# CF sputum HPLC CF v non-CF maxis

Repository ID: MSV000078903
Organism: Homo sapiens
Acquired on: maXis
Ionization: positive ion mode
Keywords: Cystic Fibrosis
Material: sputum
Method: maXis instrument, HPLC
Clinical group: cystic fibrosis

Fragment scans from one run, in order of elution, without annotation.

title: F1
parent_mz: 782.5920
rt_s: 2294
productMz: [184.074,146.981,723.493,510.287,599.500,361.276,724.498,512.298,226.947,780.608,362.273,577.521,601.496,600.503,164.988,390.325,647.277,511.291]
I: [100,22,15,14,10,10,7,6,5,5,4,4,4,4,4,4,4,3]

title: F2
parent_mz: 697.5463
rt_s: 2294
productMz: [638.452,514.458,337.273,184.074,639.457,146.981,515.463,516.466,226.951,694.476,639.526,158.966,640.450,364.263,338.273,559.497,510.328,492.474]
I: [100,85,68,58,36,34,34,26,19,19,19,16,15,14,13,13,12,12]

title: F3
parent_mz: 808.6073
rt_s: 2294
productMz: [184.073,146.982,750.506,749.513,361.274,628.602,185.076,226.955,625.516,265.267,603.525,125.001,184.024,626.514,446.337,623.508,157.104,512.353]
I: [100,47,41,28,24,23,22,20,17,16,14,13,13,13,13,13,12,12]

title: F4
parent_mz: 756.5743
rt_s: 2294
productMz: [184.073,146.982,697.480,573.482,361.274,551.513,185.076,362.274,625.506,698.476,364.286,119.085,363.289,754.541,430.913,393.302,699.470,184.044]
I: [100,34,16,10,9,7,7,6,5,5,4,4,4,4,4,4,4,4]

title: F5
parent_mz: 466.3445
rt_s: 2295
productMz: [294.315,312.325,295.318,392.291,155.012,313.329,464.306,448.317,463.304,142.025,98.985]
I: [100,22,21,10,9,6,4,4,3,3,2]

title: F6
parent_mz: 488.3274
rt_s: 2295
productMz: [445.268,176.992,446.271,447.281,195.002,120.966,427.260,365.300,164.007,429.275,145.998,367.321,428.268,448.286,294.316,177.996,220.032,219.053]
I: [100,86,33,32,15,15,15,8,6,6,5,5,5,4,4,3,3,3]

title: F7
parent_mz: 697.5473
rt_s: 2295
productMz: [638.451,337.273,184.073,514.459,639.451,515.461,146.980,364.253,226.953,492.480,640.455,338.269,186.123,510.296,511.293,109.099,558.376,553.573]
I: [100,88,87,83,51,36,26,17,15,14,13,13,11,11,10,9,9,9]

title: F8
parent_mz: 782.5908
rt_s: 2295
productMz: [184.074,146.982,723.501,185.079,510.290,599.494,511.304,600.509,602.506,577.520,226.950,361.278,724.495,578.523,367.132,597.477,646.259,239.821]
I: [100,25,13,12,12,10,10,7,7,6,5,5,5,5,4,4,4,4]

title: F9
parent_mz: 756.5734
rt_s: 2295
productMz: [184.073,146.981,697.480,362.273,573.489,361.271,185.074,698.485,551.496,574.486,552.508,146.107,109.101,185.145,155.117,337.267,363.280,571.462]
I: [100,22,13,11,9,8,6,6,4,4,4,4,4,3,3,3,3,3]

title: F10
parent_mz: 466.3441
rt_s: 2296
productMz: [294.316,312.326,295.319,155.009,313.329,392.290,448.326,463.305,296.322,98.984,111.117]
I: [100,29,25,11,7,6,3,3,3,3,2]

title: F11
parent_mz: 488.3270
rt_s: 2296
productMz: [445.269,176.993,446.274,447.282,145.998,195.003,120.966,427.260,448.287,365.302,428.258,367.312,164.008,158.980,220.032,177.991,219.051,229.157]
I: [100,73,26,25,15,12,12,10,8,7,6,5,4,3,3,3,3,2]

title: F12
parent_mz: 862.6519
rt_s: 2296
productMz: [520.508,264.268,521.512,502.499,265.271,503.500,522.514,282.278,844.610,252.268,504.510,682.553,519.670,683.531,538.510,846.618,445.262]
I: [100,49,46,22,13,11,9,8,5,4,4,3,3,2,2,2,2]
